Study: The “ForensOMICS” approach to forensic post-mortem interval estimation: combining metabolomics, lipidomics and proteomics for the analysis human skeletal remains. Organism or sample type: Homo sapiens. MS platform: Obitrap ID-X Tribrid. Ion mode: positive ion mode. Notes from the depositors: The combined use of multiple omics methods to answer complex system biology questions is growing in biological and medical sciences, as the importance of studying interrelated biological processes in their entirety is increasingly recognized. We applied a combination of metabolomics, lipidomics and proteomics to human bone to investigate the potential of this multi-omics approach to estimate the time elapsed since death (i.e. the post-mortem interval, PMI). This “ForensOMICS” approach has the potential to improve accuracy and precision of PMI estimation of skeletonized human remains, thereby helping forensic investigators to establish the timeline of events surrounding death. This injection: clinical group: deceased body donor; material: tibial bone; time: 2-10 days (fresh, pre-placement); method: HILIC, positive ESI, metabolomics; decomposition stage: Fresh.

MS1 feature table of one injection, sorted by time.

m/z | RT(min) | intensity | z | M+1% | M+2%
506.3918 | 3.07 | 7.8e4 | - | - | -
663.4524 | 3.07 | 6.5e4 | - | - | -
372.2238 | 3.08 | 1.7e5 | - | - | -
394.2059 | 3.08 | 1.4e5 | - | - | -
258.1441 | 3.08 | 1.1e5 | - | - | -
170.1283 | 3.08 | 1.0e5 | - | - | -
229.1904 | 3.09 | 4.1e5 | - | - | -
427.2179 | 3.09 | 3.6e5 | - | - | -
367.1973 | 3.09 | 2.7e5 | - | - | -
472.2756 | 3.09 | 2.2e5 | 1 | 29 | -
127.1226 | 3.09 | 1.9e5 | - | - | -
301.1498 | 3.09 | 1.9e5 | - | - | -
173.4625 | 3.09 | 1.6e5 | - | - | -
272.1598 | 3.09 | 1.3e5 | - | - | -
136.1117 | 3.09 | 1.2e5 | - | - | -
383.2402 | 3.09 | 1.2e5 | - | - | -
201.1228 | 3.09 | 1.0e5 | - | - | -
245.1489 | 3.09 | 7.4e4 | - | - | -
295.1389 | 3.09 | 7.0e4 | - | - | -
184.1691 | 3.09 | 6.0e4 | - | - | -
230.1744 | 3.10 | 4.0e5 | 1 | 19 | -
399.2233 | 3.10 | 2.7e5 | 1 | 17 | -
140.0702 | 3.10 | 1.6e5 | - | - | -
313.1499 | 3.10 | 1.5e5 | - | - | -
749.3669 | 3.10 | 1.4e5 | - | - | -
112.0753 | 3.10 | 1.3e5 | - | - | -
421.2055 | 3.10 | 1.3e5 | - | - | -
710.4145 | 3.10 | 1.2e5 | - | - | -
268.1648 | 3.10 | 1.1e5 | - | - | -
339.2021 | 3.10 | 1.0e5 | - | - | -
345.2126 | 3.10 | 8.1e4 | - | - | -
269.1125 | 3.10 | 7.9e4 | - | - | -
229.1177 | 3.10 | 7.5e4 | - | - | -
310.1372 | 3.10 | 7.1e4 | - | - | -
322.1379 | 3.10 | 6.9e4 | - | - | -
335.1317 | 3.10 | 6.7e4 | - | - | -
423.1846 | 3.10 | 6.5e4 | - | - | -
523.2152 | 3.10 | 6.3e4 | - | - | -
578.3366 | 3.11 | 3.1e5 | - | - | -
296.1597 | 3.11 | 3.1e5 | - | - | -
265.1152 | 3.11 | 2.6e5 | - | - | -
167.0810 | 3.11 | 2.4e5 | - | - | -
358.2440 | 3.11 | 1.9e5 | - | - | -
666.3891 | 3.11 | 1.7e5 | - | - | -
444.2809 | 3.11 | 1.7e5 | 1 | 39 | -
287.1707 | 3.11 | 1.7e5 | - | - | -
530.3170 | 3.11 | 1.1e5 | - | - | -
230.1493 | 3.11 | 9.8e4 | - | - | -
355.2585 | 3.11 | 8.7e4 | - | - | -
771.3492 | 3.11 | 8.3e4 | - | - | -
266.1380 | 3.11 | 7.3e4 | - | - | -
261.0951 | 3.11 | 7.0e4 | - | - | -
273.0838 | 3.11 | 5.9e4 | - | - | -
284.1233 | 3.12 | 3.2e5 | - | - | -
529.2231 | 3.12 | 1.3e5 | - | - | -
484.2757 | 3.12 | 1.2e5 | - | - | -
336.1526 | 3.12 | 1.0e5 | - | - | -
341.2176 | 3.12 | 7.4e4 | - | - | -
312.1546 | 3.12 | 6.7e4 | - | - | -
373.2445 | 3.12 | 6.7e4 | - | - | -
350.0930 | 3.12 | 6.5e4 | - | - | -
244.1900 | 3.12 | 6.0e4 | - | - | -
309.1528 | 3.13 | 2.5e5 | - | - | -
622.3623 | 3.13 | 2.1e5 | 1 | 40 | -
329.1811 | 3.13 | 9.0e4 | - | - | -
184.1075 | 3.14 | 3.7e5 | - | - | -
224.1002 | 3.14 | 3.4e5 | - | - | -
269.1237 | 3.14 | 3.3e5 | - | - | -
401.2025 | 3.14 | 3.0e5 | - | - | -
185.0916 | 3.14 | 3.0e5 | - | - | -
110.0597 | 3.14 | 2.6e5 | - | - | -
192.1378 | 3.14 | 2.3e5 | - | - | -
269.1591 | 3.14 | 2.1e5 | - | - | -
383.2287 | 3.14 | 2.0e5 | - | - | -
247.1758 | 3.14 | 2.0e5 | - | - | -
157.0967 | 3.14 | 2.0e5 | - | - | -
202.1181 | 3.14 | 2.0e5 | - | - | -
452.2770 | 3.14 | 1.8e5 | - | - | -
332.2284 | 3.14 | 1.7e5 | - | - | -
273.1550 | 3.14 | 1.6e5 | - | - | -
464.3726 | 3.14 | 1.5e5 | 1 | 40 | -
194.1171 | 3.14 | 1.4e5 | - | - | -
438.3781 | 3.14 | 1.4e5 | - | - | -
284.1598 | 3.14 | 1.2e5 | - | - | -
438.2342 | 3.14 | 1.2e5 | - | - | -
142.0495 | 3.14 | 1.1e5 | - | - | -
173.0916 | 3.14 | 1.1e5 | - | - | -
149.0705 | 3.14 | 1.1e5 | - | - | -
227.1748 | 3.14 | 1.0e5 | - | - | -
367.1605 | 3.14 | 1.0e5 | - | - | -
412.2187 | 3.14 | 1.0e5 | - | - | -
393.3109 | 3.14 | 1.0e5 | - | - | -
410.2392 | 3.14 | 9.8e4 | - | - | -
111.0549 | 3.14 | 9.5e4 | - | - | -
254.1492 | 3.14 | 9.4e4 | - | - | -
607.7624 | 3.14 | 9.4e4 | - | - | -
312.1909 | 3.14 | 9.3e4 | - | - | -
651.4546 | 3.14 | 9.2e4 | - | - | -
579.3403 | 3.14 | 9.2e4 | - | - | -
408.2513 | 3.14 | 8.9e4 | - | - | -
231.0969 | 3.14 | 8.7e4 | - | - | -
424.3630 | 3.14 | 8.7e4 | - | - | -
301.1863 | 3.14 | 8.6e4 | - | - | -
754.4403 | 3.14 | 8.2e4 | - | - | -
228.0972 | 3.14 | 7.9e4 | - | - | -
371.1924 | 3.14 | 7.8e4 | - | - | -
230.1128 | 3.14 | 7.8e4 | - | - | -
540.4457 | 3.14 | 7.6e4 | - | - | -
416.2496 | 3.14 | 7.5e4 | - | - | -
412.2551 | 3.14 | 7.3e4 | - | - | -
244.1289 | 3.14 | 7.3e4 | - | - | -
252.0972 | 3.14 | 7.2e4 | - | - | -
291.1056 | 3.14 | 7.1e4 | - | - | -
149.0229 | 3.14 | 6.8e4 | - | - | -
142.0859 | 3.14 | 6.7e4 | - | - | -
152.0702 | 3.14 | 6.1e4 | - | - | -
265.1288 | 3.15 | 3.0e5 | - | - | -
474.2901 | 3.15 | 1.7e5 | - | - | -
158.0808 | 3.15 | 1.5e5 | - | - | -
168.0651 | 3.15 | 1.4e5 | - | - | -
100.0754 | 3.15 | 1.4e5 | - | - | -
419.3152 | 3.15 | 1.2e5 | - | - | -
125.1070 | 3.15 | 1.1e5 | - | - | -
125.0706 | 3.15 | 5.9e4 | - | - | -
315.1654 | 3.16 | 9.2e4 | - | - | -
124.0754 | 3.16 | 7.9e4 | - | - | -
287.1108 | 3.16 | 7.7e4 | - | - | -
209.0916 | 3.16 | 7.1e4 | - | - | -
314.1703 | 3.17 | 3.9e5 | 1 | 12 | -
302.1340 | 3.17 | 3.7e5 | - | - | -
359.2284 | 3.17 | 2.8e5 | 1 | 15 | -
130.1335 | 3.17 | 1.3e5 | - | - | -
239.1384 | 3.17 | 1.2e5 | - | - | -
211.1436 | 3.17 | 9.9e4 | - | - | -
213.1705 | 3.17 | 9.0e4 | - | - | -
178.1222 | 3.17 | 7.5e4 | - | - | -
201.9752 | 3.17 | 7.4e4 | - | - | -
113.0706 | 3.17 | 7.0e4 | - | - | -
320.1599 | 3.17 | 6.9e4 | - | - | -
538.3447 | 3.17 | 6.0e4 | - | - | -
128.0703 | 3.18 | 2.7e5 | - | - | -
347.1921 | 3.18 | 2.4e5 | - | - | -
324.1159 | 3.18 | 1.1e5 | - | - | -
225.1592 | 3.18 | 1.0e5 | - | - | -
496.3034 | 3.18 | 6.9e4 | - | - | -
127.0499 | 3.19 | 1.1e5 | - | - | -
429.2817 | 3.19 | 8.6e4 | - | - | -
385.2079 | 3.20 | 2.4e5 | - | - | -
430.2646 | 3.20 | 2.3e5 | - | - | -
240.1337 | 3.20 | 1.9e5 | - | - | -
518.3162 | 3.20 | 1.3e5 | - | - | -
288.1547 | 3.20 | 1.3e5 | - | - | -
260.1852 | 3.20 | 8.6e4 | - | - | -
540.3291 | 3.20 | 7.3e4 | 2 | 59 | -
410.1709 | 3.21 | 2.7e5 | 1 | 32 | -
328.1497 | 3.21 | 1.2e5 | - | - | -
255.2062 | 3.21 | 7.5e4 | - | - | -
403.2660 | 3.21 | 6.1e4 | - | - | -
398.2396 | 3.24 | 9.6e4 | - | - | -
295.1758 | 3.24 | 9.5e4 | - | - | -
297.1803 | 3.24 | 8.8e4 | - | - | -
219.1739 | 3.24 | 8.4e4 | - | - | -
352.2317 | 3.24 | 5.9e4 | - | - | -
386.2389 | 3.24 | 2.7e5 | - | - | -
341.1808 | 3.24 | 2.6e5 | - | - | -
328.1860 | 3.24 | 2.3e5 | - | - | -
407.1895 | 3.24 | 1.8e5 | - | - | -
363.1627 | 3.24 | 1.7e5 | - | - | -
273.1915 | 3.24 | 1.2e5 | - | - | -
128.1431 | 3.24 | 7.7e4 | - | - | -
562.3419 | 3.24 | 6.9e4 | - | - | -
113.0342 | 3.24 | 6.7e4 | - | - | -
331.1970 | 3.24 | 6.4e4 | - | - | -
393.2106 | 3.24 | 6.3e4 | - | - | -
350.1322 | 3.24 | 5.9e4 | - | - | -
253.1540 | 3.24 | 5.8e4 | - | - | -
153.0655 | 3.25 | 2.4e5 | - | - | -
564.2654 | 3.25 | 2.0e5 | 1 | 29 | -
112.0754 | 3.25 | 1.8e5 | - | - | -
154.0495 | 3.25 | 1.1e5 | - | - | -
420.2220 | 3.25 | 7.8e4 | - | - | -
187.1073 | 3.25 | 7.8e4 | - | - | -
800.5586 | 3.25 | 6.5e4 | - | - | -
475.2182 | 3.26 | 2.2e5 | 1 | 24 | -
129.0655 | 3.26 | 2.0e5 | - | - | -
286.1867 | 3.26 | 2.0e5 | - | - | -
624.4545 | 3.26 | 1.8e5 | - | - | -
272.1711 | 3.26 | 1.7e5 | - | - | -
463.2270 | 3.26 | 1.6e5 | - | - | -
183.1124 | 3.26 | 1.6e5 | - | - | -
858.0987 | 3.26 | 1.5e5 | - | - | -
727.0238 | 3.26 | 1.3e5 | - | - | -
336.1659 | 3.26 | 1.3e5 | - | - | -
241.1290 | 3.26 | 1.1e5 | - | - | -
924.1381 | 3.26 | 8.6e4 | - | - | -
597.7497 | 3.26 | 8.4e4 | 3 | 96 | -
280.1280 | 3.26 | 7.9e4 | - | - | -
442.2655 | 3.26 | 7.7e4 | - | - | -
375.1663 | 3.26 | 7.7e4 | - | - | -
877.6631 | 3.26 | 7.6e4 | - | - | -
311.1706 | 3.26 | 7.6e4 | - | - | -
263.1110 | 3.26 | 6.9e4 | - | - | -
408.3680 | 3.26 | 6.8e4 | - | - | -
171.1124 | 3.26 | 6.7e4 | - | - | -
495.2922 | 3.26 | 6.6e4 | - | - | -
222.0845 | 3.26 | 5.9e4 | - | - | -
414.1746 | 3.27 | 7.3e4 | - | - | -
498.2551 | 3.27 | 5.9e4 | - | - | -
314.1803 | 3.28 | 3.9e5 | 1 | 14 | -
196.1076 | 3.28 | 2.8e5 | - | - | -
252.0740 | 3.28 | 2.0e5 | - | - | -
901.6234 | 3.28 | 1.1e5 | - | - | -
436.1798 | 3.28 | 1.0e5 | - | - | -
506.3918 | 3.28 | 8.2e4 | - | - | -
392.1927 | 3.28 | 8.2e4 | - | - | -
613.3543 | 3.28 | 7.9e4 | - | - | -
651.1198 | 3.28 | 7.7e4 | - | - | -
361.2078 | 3.28 | 7.5e4 | - | - | -
594.9453 | 3.28 | 7.4e4 | - | - | -
464.4301 | 3.28 | 7.0e4 | - | - | -
568.4770 | 3.28 | 6.3e4 | - | - | -
865.5947 | 3.28 | 6.2e4 | 2 | 97 | -
822.5715 | 3.28 | 6.2e4 | - | - | -
556.4409 | 3.28 | 5.9e4 | - | - | -
319.1358 | 3.29 | 3.3e5 | - | - | -
316.1496 | 3.29 | 3.1e5 | 1 | 14 | -
157.0968 | 3.29 | 2.8e5 | - | - | -
245.1490 | 3.29 | 2.2e5 | - | - | -
550.4179 | 3.29 | 2.2e5 | - | - | -
338.1316 | 3.29 | 1.9e5 | - | - | -
548.7267 | 3.29 | 1.8e5 | - | - | -
131.0812 | 3.29 | 1.7e5 | - | - | -
224.1002 | 3.29 | 1.7e5 | - | - | -
563.4021 | 3.29 | 1.6e5 | 3 | 70 | -
660.9847 | 3.29 | 1.4e5 | - | - | -
286.1755 | 3.29 | 1.4e5 | - | - | -
308.1575 | 3.29 | 1.4e5 | - | - | -
578.4130 | 3.29 | 1.4e5 | - | - | -
567.0264 | 3.29 | 1.2e5 | - | - | -
243.1809 | 3.29 | 1.2e5 | - | - | -
179.1303 | 3.29 | 1.0e5 | - | - | -
622.4394 | 3.29 | 1.0e5 | - | - | -
414.1980 | 3.29 | 9.7e4 | - | - | -
238.1180 | 3.29 | 9.7e4 | - | - | -
583.0741 | 3.29 | 9.6e4 | 3 | 88 | -
858.6005 | 3.29 | 9.2e4 | - | - | -
521.3341 | 3.29 | 9.2e4 | - | - | -
713.0089 | 3.29 | 9.1e4 | - | - | -
496.4201 | 3.29 | 8.9e4 | - | - | -
459.2560 | 3.29 | 8.8e4 | - | - | -
209.0915 | 3.29 | 8.6e4 | - | - | -
211.1436 | 3.29 | 8.4e4 | - | - | -
323.1705 | 3.29 | 8.3e4 | - | - | -
312.1160 | 3.29 | 8.0e4 | - | - | -
565.3592 | 3.29 | 7.9e4 | - | - | -
480.4251 | 3.29 | 7.6e4 | - | - | -
666.1296 | 3.29 | 7.3e4 | - | - | -
284.2062 | 3.29 | 7.3e4 | - | - | -
514.3894 | 3.29 | 7.0e4 | - | - | -
345.2314 | 3.29 | 6.6e4 | - | - | -
815.0758 | 3.29 | 6.5e4 | - | - | -
295.1393 | 3.29 | 6.4e4 | - | - | -
303.2019 | 3.29 | 6.3e4 | - | - | -
640.4026 | 3.29 | 6.3e4 | - | - | -
328.2324 | 3.29 | 6.1e4 | - | - | -
251.1847 | 3.29 | 6.1e4 | - | - | -
848.5135 | 3.29 | 5.9e4 | - | - | -
248.1000 | 3.30 | 9.2e4 | - | - | -
412.2189 | 3.31 | 8.7e4 | - | - | -
328.1261 | 3.31 | 7.0e4 | - | - | -
351.1639 | 3.31 | 6.9e4 | - | - | -
312.1547 | 3.31 | 6.5e4 | - | - | -
299.1707 | 3.32 | 2.2e5 | - | - | -
226.1181 | 3.32 | 1.7e5 | - | - | -
306.1441 | 3.32 | 1.5e5 | - | - | -
282.1441 | 3.32 | 1.2e5 | - | - | -
368.1928 | 3.32 | 7.8e4 | - | - | -
611.3871 | 3.32 | 6.3e4 | - | - | -
793.0627 | 3.32 | 6.2e4 | - | - | -
321.1528 | 3.33 | 1.7e5 | - | - | -
357.2242 | 3.33 | 8.5e4 | - | - | -
180.1382 | 3.33 | 8.0e4 | - | - | -
122.0961 | 3.33 | 7.6e4 | - | - | -
245.1854 | 3.33 | 7.3e4 | - | - | -
271.1758 | 3.33 | 6.6e4 | - | - | -
329.1813 | 3.33 | 5.9e4 | - | - | -
156.1128 | 3.34 | 3.4e5 | - | - | -
185.0916 | 3.34 | 2.2e5 | - | - | -
190.0970 | 3.34 | 1.6e5 | - | - | -
822.0703 | 3.34 | 1.2e5 | - | - | -
327.1655 | 3.34 | 1.2e5 | - | - | -
276.1070 | 3.34 | 9.5e4 | - | - | -
225.1229 | 3.34 | 8.9e4 | - | - | -
621.8936 | 3.34 | 8.2e4 | - | - | -
554.3928 | 3.34 | 7.7e4 | - | - | -
240.2315 | 3.34 | 7.4e4 | - | - | -
921.6888 | 3.34 | 6.8e4 | - | - | -
584.3556 | 3.34 | 6.7e4 | - | - | -
519.0411 | 3.34 | 6.2e4 | - | - | -
666.4672 | 3.34 | 5.9e4 | - | - | -
253.1276 | 3.35 | 4.1e5 | 1 | 13 | -
843.5814 | 3.35 | 9.4e4 | 2 | 89 | -
568.7336 | 3.35 | 8.7e4 | - | - | -
880.6137 | 3.35 | 7.8e4 | - | - | -
455.2609 | 3.36 | 2.1e5 | - | - | -
142.1223 | 3.36 | 2.0e5 | - | - | -
173.4618 | 3.36 | 1.5e5 | - | - | -
355.1608 | 3.36 | 1.5e5 | - | - | -
621.7690 | 3.36 | 1.5e5 | - | - | -
756.5324 | 3.36 | 1.5e5 | - | - | -
553.7238 | 3.36 | 1.4e5 | - | - | -
128.0703 | 3.36 | 1.4e5 | - | - | -
708.5103 | 3.36 | 1.2e5 | 1 | 53 | -
744.5819 | 3.36 | 1.2e5 | - | - | -
636.4445 | 3.36 | 1.2e5 | - | - | -
371.2403 | 3.36 | 1.1e5 | - | - | -
332.2285 | 3.36 | 1.1e5 | - | - | -
612.7594 | 3.36 | 1.1e5 | - | - | -
534.3869 | 3.36 | 1.0e5 | - | - | -
685.5641 | 3.36 | 9.7e4 | - | - | -
261.1261 | 3.36 | 9.5e4 | - | - | -
536.4023 | 3.36 | 9.2e4 | - | - | -
339.1657 | 3.36 | 9.1e4 | - | - | -
309.1529 | 3.36 | 9.0e4 | - | - | -
542.3292 | 3.36 | 8.3e4 | - | - | -
358.2444 | 3.36 | 8.3e4 | - | - | -
511.3263 | 3.36 | 8.0e4 | - | - | -
602.9430 | 3.36 | 7.6e4 | - | - | -
335.1697 | 3.36 | 7.3e4 | - | - | -
609.3861 | 3.36 | 6.8e4 | - | - | -
599.8803 | 3.36 | 6.7e4 | - | - | -
419.1899 | 3.36 | 6.2e4 | - | - | -
539.7174 | 3.36 | 6.1e4 | - | - | -
735.0213 | 3.36 | 6.0e4 | - | - | -
377.1434 | 3.36 | 5.9e4 | - | - | -
773.6164 | 3.37 | 7.5e4 | - | - | -
231.0834 | 3.39 | 2.2e5 | - | - | -
397.2078 | 3.39 | 2.0e5 | - | - | -
254.1592 | 3.39 | 1.7e5 | - | - | -
102.1274 | 3.39 | 1.4e5 | - | - | -
406.2058 | 3.39 | 1.1e5 | - | - | -
268.0897 | 3.39 | 7.6e4 | - | - | -
287.1708 | 3.39 | 7.4e4 | - | - | -
384.2242 | 3.40 | 1.5e5 | - | - | -
209.1015 | 3.40 | 1.1e5 | - | - | -
458.2606 | 3.40 | 8.6e4 | - | - | -
389.2574 | 3.40 | 7.3e4 | - | - | -
443.2611 | 3.40 | 6.8e4 | - | - | -
426.2345 | 3.40 | 6.3e4 | - | - | -
115.0863 | 3.41 | 3.4e5 | - | - | -
184.0964 | 3.41 | 1.2e5 | - | - | -
137.1070 | 3.41 | 8.9e4 | - | - | -
264.1258 | 3.41 | 7.6e4 | - | - | -
410.2396 | 3.41 | 7.3e4 | - | - | -
340.1863 | 3.41 | 6.5e4 | - | - | -
246.1078 | 3.41 | 6.3e4 | - | - | -
250.1157 | 3.42 | 1.8e5 | - | - | -
273.1915 | 3.42 | 7.8e4 | - | - | -
286.1867 | 3.43 | 8.3e4 | - | - | -
213.1229 | 3.45 | 3.8e5 | - | - | -
328.1496 | 3.45 | 1.9e5 | - | - | -
144.1015 | 3.45 | 1.4e5 | - | - | -
167.0811 | 3.45 | 1.3e5 | - | - | -
184.1076 | 3.45 | 1.2e5 | - | - | -
373.2080 | 3.45 | 1.1e5 | - | - | -
231.1698 | 3.45 | 7.3e4 | - | - | -
272.1598 | 3.46 | 3.5e5 | 1 | 13 | 27
294.1418 | 3.46 | 1.9e5 | - | - | -
453.3431 | 3.46 | 1.6e5 | - | - | -
255.1333 | 3.46 | 1.4e5 | - | - | -
139.0862 | 3.46 | 1.1e5 | - | - | -
554.8315 | 3.46 | 9.0e4 | - | - | -
287.1594 | 3.46 | 8.2e4 | - | - | -
887.6080 | 3.46 | 6.2e4 | - | - | -
131.0811 | 3.47 | 1.4e5 | - | - | -
114.0546 | 3.47 | 1.1e5 | - | - | -
655.8789 | 3.47 | 7.6e4 | - | - | -
265.1176 | 3.48 | 3.5e5 | 1 | 15 | -
210.0844 | 3.48 | 3.1e5 | - | - | -
229.0984 | 3.48 | 2.5e5 | - | - | -
287.0995 | 3.48 | 1.2e5 | - | - | -
121.0393 | 3.48 | 9.4e4 | - | - | -
251.0803 | 3.48 | 7.5e4 | - | - | -
170.0919 | 3.48 | 6.1e4 | - | - | -
102.0546 | 3.49 | 3.1e5 | - | - | -
324.1158 | 3.49 | 2.1e5 | - | - | -
283.2121 | 3.49 | 1.6e5 | - | - | -
142.0971 | 3.49 | 9.8e4 | - | - | -
302.1339 | 3.50 | 3.5e5 | 1 | 11 | -
227.1021 | 3.50 | 1.7e5 | - | - | -
321.1527 | 3.50 | 1.6e5 | - | - | -
130.1222 | 3.50 | 8.5e4 | - | - | -
280.1282 | 3.50 | 6.1e4 | - | - | -
282.1441 | 3.51 | 3.3e5 | 1 | 16 | -
111.0913 | 3.51 | 2.2e5 | - | - | -
528.3130 | 3.51 | 1.4e5 | - | - | -
254.1493 | 3.51 | 1.3e5 | - | - | -
311.1342 | 3.51 | 1.2e5 | - | - | -
347.1921 | 3.51 | 1.2e5 | - | - | -
138.0658 | 3.51 | 7.6e4 | - | - | -
